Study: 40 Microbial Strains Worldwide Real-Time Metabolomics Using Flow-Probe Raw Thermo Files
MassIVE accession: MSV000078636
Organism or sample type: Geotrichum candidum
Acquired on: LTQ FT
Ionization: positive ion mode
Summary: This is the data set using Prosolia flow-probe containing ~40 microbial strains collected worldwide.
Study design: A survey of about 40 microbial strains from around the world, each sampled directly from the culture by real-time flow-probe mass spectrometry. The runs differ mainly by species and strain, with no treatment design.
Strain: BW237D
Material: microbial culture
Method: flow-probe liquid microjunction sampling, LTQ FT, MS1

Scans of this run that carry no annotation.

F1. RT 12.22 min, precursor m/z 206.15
M/Z	height
80.67	224
85.91	103
146.76	999
147.87	34
178.97	11
189.01	10
190.89	127
193.04	21
202.96	13

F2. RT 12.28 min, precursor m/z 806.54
M/Z	height
622.46	138
623.47	118
688.67	127
689.77	83
690.78	38
738.41	204
746.39	999
747.50	951
748.52	356
787.55	18

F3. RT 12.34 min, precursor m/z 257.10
M/Z	height
80.83	14
139.93	366
140.96	27
196.86	146
198.79	473
199.86	999
238.92	107
240.00	16
240.94	26

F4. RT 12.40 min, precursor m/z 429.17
M/Z	height
196.81	67
211.00	13
311.04	28
312.01	115
312.81	354
314.05	27
341.04	999
342.01	232
358.63	732
359.63	180
361.82	13
367.84	37
370.02	360
370.98	303
387.09	12
411.22	70
412.00	41

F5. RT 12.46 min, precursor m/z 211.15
M/Z	height
62.78	323
82.80	365
146.96	56
151.02	83
152.93	126
167.95	49
169.04	247
192.05	324
192.99	999
193.96	564
194.97	392
197.02	189
211.00	121

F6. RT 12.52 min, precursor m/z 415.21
M/Z	height
298.90	41
326.92	999
327.96	273
344.63	769
345.74	255
354.87	19
356.00	33
357.19	75
357.99	80
378.82	26
397.18	27
397.96	17
399.01	78

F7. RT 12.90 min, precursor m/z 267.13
M/Z	height
198.87	82
200.02	14
203.06	35
206.86	20
208.78	44
248.89	249
249.93	179
250.89	999
251.87	247
252.87	230
253.96	61
254.93	23
266.93	51

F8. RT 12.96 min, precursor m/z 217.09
M/Z	height
80.70	999
90.79	156
96.77	17
98.85	41
148.79	82
158.91	25
175.09	172
189.00	25
199.09	25
200.06	22

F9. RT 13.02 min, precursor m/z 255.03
M/Z	height
80.76	41
118.77	11
134.91	19
138.83	20
186.91	21
194.10	83
195.06	146
196.72	999
227.10	29
227.95	11
237.12	109
238.04	33
238.95	74
240.04	23
244.95	11

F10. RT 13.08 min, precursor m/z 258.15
M/Z	height
80.82	14
139.86	191
196.82	18
198.73	267
199.84	999
200.73	233
238.89	44
240.88	37

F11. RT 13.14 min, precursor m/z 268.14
M/Z	height
200.83	17
203.05	23
210.99	22
240.97	12
248.91	108
249.96	52
250.88	757
251.88	193
252.85	999
253.89	50
254.83	245

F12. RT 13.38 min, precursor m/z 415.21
M/Z	height
288.82	31
326.93	999
327.98	248
344.64	684
345.75	222
356.72	46
357.95	48
399.09	50

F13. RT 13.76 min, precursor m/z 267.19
M/Z	height
198.84	72
199.93	17
203.07	28
206.91	14
208.87	40
248.91	266
249.92	162
250.89	999
251.87	247
252.87	252
253.96	68
254.90	17
266.98	53

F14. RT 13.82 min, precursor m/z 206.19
M/Z	height
80.67	362
85.92	108
146.80	999
147.91	18
176.96	10
188.97	24
190.87	284
193.00	33

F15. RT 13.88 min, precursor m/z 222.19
M/Z	height
72.76	592
73.92	86
74.91	36
85.91	62
96.77	302
162.87	999
164.91	196
193.03	46
194.94	50
204.98	309
206.00	62
206.90	491
208.05	44
208.99	234
211.04	44

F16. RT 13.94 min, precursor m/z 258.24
M/Z	height
80.74	18
140.01	151
198.82	273
199.88	999
200.76	342
238.97	27
240.77	11

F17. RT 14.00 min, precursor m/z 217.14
M/Z	height
80.76	999
90.86	99
98.82	36
148.84	102
158.92	51
175.04	281
199.05	22
201.14	27

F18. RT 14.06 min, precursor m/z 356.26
M/Z	height
266.92	999
267.95	321
269.03	191
284.84	917
285.92	190
286.96	172
296.91	30
298.90	40
339.08	88
340.06	31

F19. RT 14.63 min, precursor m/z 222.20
M/Z	height
72.77	554
73.89	92
74.81	31
85.94	56
96.77	202
162.86	999
164.90	199
178.96	22
192.87	19
195.01	37
204.97	393
206.01	65
207.00	588
208.06	67
208.88	338
210.92	72

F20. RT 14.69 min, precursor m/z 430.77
M/Z	height
196.82	175
198.91	44
312.81	311
314.84	762
315.94	822
341.01	425
342.06	999
343.04	661
358.87	231
359.77	583
360.68	604
370.91	143
371.90	181
372.85	521
373.82	161

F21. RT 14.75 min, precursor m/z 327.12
M/Z	height
150.91	56
208.92	236
210.97	999
233.00	56
258.82	211
268.87	502
269.91	833
310.11	506

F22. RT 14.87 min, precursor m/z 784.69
M/Z	height
548.82	32
665.68	205
666.46	999
667.68	97
668.49	960
716.62	67
724.55	34
725.27	30
726.45	447
748.59	503
749.45	30

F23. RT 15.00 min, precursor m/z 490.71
M/Z	height
254.68	101
256.79	389
258.00	179
372.69	966
373.82	192
374.76	999
401.31	122
402.06	831
403.00	699
419.23	104
431.95	170
432.92	236
433.64	48

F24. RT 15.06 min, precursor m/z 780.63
M/Z	height
546.55	21
662.47	290
664.44	999
712.41	43
721.41	49
722.46	325
